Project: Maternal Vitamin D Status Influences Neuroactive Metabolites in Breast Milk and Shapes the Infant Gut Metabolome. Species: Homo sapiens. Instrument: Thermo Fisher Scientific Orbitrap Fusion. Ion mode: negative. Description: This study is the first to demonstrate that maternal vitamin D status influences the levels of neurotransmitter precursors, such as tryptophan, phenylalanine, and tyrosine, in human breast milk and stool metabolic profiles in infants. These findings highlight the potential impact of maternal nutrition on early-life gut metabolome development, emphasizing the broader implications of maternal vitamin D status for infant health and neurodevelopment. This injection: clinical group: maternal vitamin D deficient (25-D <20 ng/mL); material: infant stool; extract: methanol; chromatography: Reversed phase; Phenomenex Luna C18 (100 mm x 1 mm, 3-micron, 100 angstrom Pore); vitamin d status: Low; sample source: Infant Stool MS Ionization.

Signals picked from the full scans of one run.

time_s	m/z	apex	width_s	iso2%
3	408.788	8.6e4	4	-
3	628.719	6.4e4	4	-
3	481.792	4.9e4	4	-
3	334.843	2.7e4	4	-
3	262.858	2.0e4	6	-
3	480.794	8.3e4	4	-
3	552.724	4.3e4	4	-
3	306.868	2.1e4	4	-
4	293.877	2.4e4	4	-
5	337.862	3.6e4	4	-
7	129.056	7.4e4	8	-
8	123.946	6.4e4	4	-
10	144.067	6.9e4	8	-
10	117.019	6.9e4	12	-
10	123.946	6.8e4	7	-
10	337.860	4.0e4	6	-
10	189.932	3.2e4	18	-
11	102.949	8.8e4	2	-
11	202.071	1.7e4	3	-
11	144.943	3.2e4	29	-
14	121.029	3.4e4	3	-
15	112.985	4.7e4	4	-
15	102.949	8.5e4	5	-
16	337.862	3.4e4	7	-
17	129.056	7.7e4	17	-
17	144.067	7.0e4	5	-
17	145.051	3.8e4	12	-
17	192.929	3.1e4	3	-
18	117.019	6.6e4	4	-
18	102.949	7.1e4	2	-
20	102.949	7.9e4	2	-
20	123.946	6.3e4	7	-
20	146.923	3.1e4	14	-
21	144.067	6.9e4	2	-
21	117.019	6.2e4	2	-
21	202.072	2.0e4	7	-
23	192.929	4.5e4	5	-
23	337.862	3.0e4	7	-
23	123.946	5.6e4	8	-
24	121.029	3.4e4	10	-
24	337.862	2.3e4	6	-
25	102.949	7.5e4	5	-
25	189.932	3.0e4	43	-
26	466.794	1.7e4	47	-
26	207.931	8.6e4	17	-
26	192.929	4.6e4	4	-
28	144.067	6.5e4	2	-
28	117.019	6.1e4	8	-
28	192.929	4.3e4	2	-
29	145.051	4.3e4	6	-
29	455.787	2.8e4	47	-
30	337.861	2.1e4	4	-
31	202.071	1.8e4	11	-
31	102.949	6.2e4	7	-
32	144.067	6.2e4	5	-
33	123.946	5.0e4	3	-
34	337.862	2.0e4	10	-
35	144.067	6.3e4	3	-
35	117.019	6.1e4	5	-
35	145.051	4.0e4	6	-
36	192.929	4.0e4	8	-
38	117.019	5.8e4	5	-
38	123.946	5.3e4	4	-
38	121.029	3.5e4	13	-
39	123.946	4.8e4	2	-
40	207.931	1.0e5	10	-
40	202.071	1.9e4	2	-
43	202.071	1.7e4	4	-
43	117.019	5.7e4	6	-
43	102.949	4.8e4	5	-
44	112.986	4.9e4	11	-
44	144.067	6.8e4	6	-
44	117.929	4.0e4	24	-
45	207.931	1.1e5	6	-
45	192.929	3.8e4	4	-
45	145.051	3.4e4	2	-
46	144.067	6.1e4	3	-
47	145.051	3.7e4	3	-
47	145.931	1.3e5	3	-
48	117.019	6.0e4	5	-
50	144.067	6.8e4	23	-
50	123.946	4.2e4	23	-
50	207.931	1.2e5	2	-
50	121.029	3.6e4	3	-
51	112.986	4.5e4	5	-
52	102.949	4.0e4	18	-
52	192.929	4.0e4	14	-
52	145.051	3.5e4	3	-
52	117.019	6.0e4	2	-
52	117.929	5.7e4	3	-
53	121.029	3.3e4	11	-
53	145.051	3.4e4	3	-
54	112.986	4.3e4	6	-
56	202.072	1.7e4	9	-
56	290.854	3.3e4	63	-
56	145.051	3.2e4	5	-
57	498.784	8.0e4	48	-
60	146.923	3.3e4	23	-
60	306.859	1.9e4	46	-
60	320.864	1.7e4	35	-
61	237.930	2.2e4	48	-
61	274.859	1.7e4	43	-
62	145.051	3.4e4	3	-
63	117.929	7.1e4	3	-
63	239.903	2.3e4	39	-
63	496.789	2.0e4	27	-
64	114.934	3.0e4	28	-
64	121.029	2.8e4	2	-
65	202.071	1.8e4	6	-
66	117.019	6.7e4	19	-
66	112.986	4.7e4	9	-
66	145.051	4.0e4	4	-
67	121.029	3.7e4	5	-
67	129.056	8.1e4	59	-
67	145.051	3.8e4	3	-
68	117.929	7.4e4	24	-
70	112.985	5.5e4	2	-
70	159.066	2.1e4	82	-
70	160.893	1.9e4	56	-
71	469.781	4.7e4	34	-
71	123.946	3.5e4	8	-
71	350.858	3.4e4	39	-
71	407.781	2.3e4	44	-
71	615.711	1.8e4	32	-
72	114.934	3.2e4	10	-
72	162.893	2.3e4	60	-
72	378.778	2.3e4	15	-
72	236.926	2.3e4	46	-
74	146.923	3.0e4	10	-
74	102.949	2.9e4	18	-
74	311.852	2.7e4	39	-
74	192.929	3.8e4	12	-
74	202.071	1.7e4	4	-
74	500.784	3.7e4	34	-
75	101.941	2.1e4	46	-
76	233.931	7.8e4	49	-
76	309.856	6.1e4	41	-
76	225.897	3.6e4	33	-
76	159.894	1.7e4	58	-
76	261.851	9.0e4	35	-
77	145.051	3.7e4	2	-
77	146.923	2.7e4	3	-
77	144.067	6.6e4	7	-
77	112.986	4.4e4	8	-
77	192.929	3.6e4	13	-
78	123.946	3.2e4	2	-
80	144.067	6.8e4	3	-
80	145.051	4.0e4	4	-
81	117.019	6.4e4	9	-
81	171.910	1.8e4	41	-
82	146.923	2.5e4	9	-
82	115.921	1.6e4	23	-
82	146.939	1.1e5	10	-
83	123.946	3.2e4	7	-
83	202.071	1.7e4	6	-
84	145.051	3.6e4	4	-
85	146.961	6.6e4	3	-
85	482.811	4.0e4	6	-
86	117.019	6.0e4	4	-
86	121.029	3.7e4	26	-
86	437.814	2.2e4	6	-
87	466.834	1.8e4	7	-
87	130.984	6.1e4	3	-
88	304.909	6.4e4	8	-
88	322.886	4.3e4	11	-
89	162.982	2.4e4	6	-
89	290.948	6.1e4	11	21
90	330.839	3.3e4	9	-
90	291.884	2.9e4	11	-
90	174.960	2.0e4	12	-
90	405.864	6.8e4	10	-
90	421.841	5.8e4	10	-
90	535.822	5.1e4	8	-
90	519.845	2.9e4	8	-
90	551.799	2.8e4	9	-
90	164.927	2.2e4	13	-
90	444.819	2.0e4	8	-
91	160.976	1.2e5	5	-
91	246.886	1.0e5	11	-
91	275.906	1.0e5	11	18
91	230.909	4.0e4	11	-
91	389.886	2.8e4	10	-
91	314.861	2.0e4	9	-
91	450.844	3.9e4	10	-
91	495.842	2.8e4	10	-
92	346.888	1.9e4	8	-
92	613.831	1.8e4	6	-
92	564.829	9.7e4	7	15
92	172.940	6.9e4	12	-
92	308.907	4.9e4	9	-
92	176.960	3.4e4	14	-
92	479.864	2.7e4	9	-
92	360.866	2.7e4	9	-
92	438.864	2.5e4	7	-
92	216.930	2.1e4	11	-
92	261.952	1.7e4	11	-
92	330.910	1.7e4	8	-
93	516.897	7.2e4	6	34
93	178.949	6.2e4	9	-
93	386.939	5.6e4	7	-
93	646.855	3.1e4	6	-
93	292.929	3.1e4	9	-
93	422.887	3.0e4	7	-
93	649.802	2.7e4	7	-
93	552.845	2.2e4	6	-
93	102.989	1.9e4	14	-
93	129.056	6.3e4	3	-
93	286.921	4.3e4	9	29
93	118.966	3.3e4	13	-
94	262.936	7.9e4	13	-
94	218.946	6.2e4	13	-
94	302.898	4.4e4	9	-
94	301.947	2.8e4	10	-
94	200.953	2.5e4	13	29
94	176.952	1.9e4	17	-
94	175.959	9.4e4	16	-
94	290.941	3.3e4	9	-
94	388.937	2.4e4	7	-
96	470.904	5.0e4	6	34
96	616.839	4.9e4	4	21
96	632.815	3.6e4	4	21
96	600.861	3.0e4	4	28
96	389.036	2.2e4	6	-
96	405.014	2.0e4	5	-
96	174.961	1.9e4	10	-
96	603.809	1.8e4	3	-
96	486.881	8.3e4	6	18
96	156.963	6.3e4	13	-
97	178.949	5.4e4	8	-
97	518.833	3.0e4	5	-
97	502.858	6.1e4	6	19
97	275.056	5.9e4	11	-
97	554.867	4.1e4	5	-
97	259.079	2.7e4	11	-
98	340.946	4.2e4	6	-
98	388.875	8.0e4	7	-
98	570.843	4.4e4	6	21
98	303.062	4.1e4	11	-
98	408.934	2.8e4	6	-
98	240.928	2.5e4	12	-
98	433.871	2.4e4	8	-
98	622.854	1.8e4	5	-
98	284.020	1.7e4	10	-
99	456.862	9.5e4	6	-
99	440.886	8.7e4	6	24
99	424.911	6.2e4	7	20
99	586.819	3.4e4	5	-
99	638.830	2.6e4	5	33
99	287.085	2.3e4	11	-
99	343.043	2.2e4	9	-
99	524.849	5.4e4	7	19
99	508.873	4.2e4	8	28
99	472.836	3.0e4	8	-
99	159.982	2.5e4	6	-
99	492.897	2.3e4	8	-
100	310.931	1.2e5	10	6
100	326.904	1.2e5	10	-
100	258.917	1.1e5	10	10
100	540.824	3.7e4	7	-
100	592.835	3.2e4	7	-
100	608.810	3.0e4	7	-
100	576.860	2.2e4	7	-
101	294.953	1.1e5	10	15
101	242.940	6.2e4	10	24
101	394.891	1.1e5	10	-
101	378.915	9.0e4	9	-
101	342.878	6.1e4	10	-
102	307.151	2.4e4	19	-
102	371.049	2.1e4	9	-
102	310.927	5.1e4	10	36
102	380.912	2.2e4	9	-
103	362.941	6.5e4	9	13
103	196.947	4.0e4	11	-
103	546.841	4.0e4	8	-
103	156.975	3.5e4	13	-
103	400.909	3.3e4	9	-
103	562.814	3.0e4	8	-
103	446.903	2.4e4	9	-
103	614.827	2.1e4	8	-
103	396.886	2.0e4	9	-
103	412.864	1.7e4	9	-
104	248.961	1.2e5	10	-
104	241.092	1.1e5	12	-
104	154.062	1.1e5	18	-
104	410.866	1.0e5	9	-
104	348.895	9.9e4	9	11
104	332.922	9.0e4	9	-
104	280.908	8.6e4	9	14
104	180.973	8.0e4	11	-
104	478.853	6.2e4	9	-
104	462.879	5.2e4	9	-
104	416.883	5.2e4	9	-
104	364.869	5.1e4	9	-
104	316.948	4.5e4	10	-
104	387.875	4.5e4	13	-
104	257.066	4.4e4	13	-
104	432.857	4.1e4	7	-
104	222.050	3.7e4	12	-
104	494.827	3.7e4	9	-
104	426.840	3.7e4	8	-
104	500.845	3.3e4	6	-
104	131.083	3.3e4	24	-
104	484.871	2.8e4	7	-
104	325.053	2.8e4	11	-
104	296.882	2.7e4	10	-
104	530.866	2.7e4	9	-
104	309.079	2.5e4	10	-
104	213.086	2.4e4	12	-
104	630.801	2.1e4	8	-
104	516.819	2.0e4	9	-
104	448.831	1.9e4	8	-
104	568.832	1.8e4	6	-
104	365.034	1.8e4	7	-
104	471.836	1.7e4	10	-
106	455.862	2.4e4	11	-
106	393.040	2.0e4	10	-
106	403.849	1.9e4	12	-
107	216.939	7.3e4	16	-
107	159.077	4.5e4	2	-
107	328.916	2.9e4	13	-
107	117.019	6.2e4	20	-
108	129.056	6.8e4	7	-
108	202.072	1.7e4	5	-
108	371.901	3.9e4	12	-
108	303.913	2.8e4	12	-
108	194.103	2.4e4	11	-
109	145.051	3.7e4	43	-
109	110.970	2.4e4	17	-
110	312.942	2.8e4	15	-
110	184.916	2.0e4	14	-
110	145.931	6.0e4	7	-
110	117.929	5.7e4	23	-
110	206.103	2.4e4	11	-
111	104.035	2.6e4	2	-
112	162.982	2.7e4	71	-
112	227.065	1.1e5	19	-
112	243.039	4.0e4	6	-
112	289.035	2.4e4	8	-
112	304.000	2.0e4	14	-
113	117.929	6.5e4	4	-
113	172.023	4.7e4	7	-
113	125.047	4.0e4	7	-
113	233.993	2.6e4	7	-
113	232.963	2.3e4	7	-
113	202.021	2.2e4	7	-
113	219.955	2.0e4	7	-
114	124.007	4.4e4	2	-
114	221.060	1.9e4	10	-
114	132.030	6.9e4	3	-
114	233.971	4.9e4	8	-
115	129.056	7.2e4	6	-
115	277.973	1.0e5	19	-
115	232.903	2.5e4	27	-
115	292.000	1.7e4	6	-
115	276.005	1.7e4	8	-
115	248.009	1.6e4	7	-
116	104.035	1.1e5	8	-
116	214.033	4.4e4	9	-
116	186.038	3.5e4	7	-
116	202.013	2.6e4	6	-
116	268.104	2.3e4	5	-
116	229.998	2.2e4	9	-
116	187.109	2.2e4	11	-
116	214.021	1.7e4	8	-
116	168.028	3.5e4	8	-
116	422.178	1.8e4	11	-
116	307.000	1.8e4	8	-
118	307.115	7.4e4	12	-
118	129.056	6.3e4	3	-
118	321.015	4.7e4	10	-
118	244.094	4.1e4	14	-
118	145.062	3.3e4	12	-
118	225.068	2.8e4	12	-
118	119.035	3.7e4	3	-
118	155.046	3.3e4	9	-
118	245.971	2.4e4	14	-
118	315.081	2.4e4	8	-
118	367.020	2.0e4	11	-
119	230.065	4.3e4	9	-
119	299.118	2.4e4	11	-
119	174.088	3.4e4	12	-
120	102.056	5.0e4	5	-
121	144.067	1.2e5	8	-
121	143.035	8.2e4	5	-
121	130.062	4.0e4	12	-
121	164.039	2.8e4	14	-
121	148.061	2.5e4	13	-
121	146.042	1.7e4	9	-
121	310.125	1.1e5	11	-
121	346.010	3.0e4	10	-
121	159.030	2.4e4	18	-
121	352.099	1.8e4	13	-
121	267.036	1.7e4	15	-
122	215.033	9.0e4	13	33
122	141.019	1.8e4	19	-
122	175.025	1.7e4	18	-
123	144.067	1.3e5	14	-
123	256.130	9.9e4	11	-
123	409.157	2.1e4	10	-
123	331.112	2.0e4	10	-
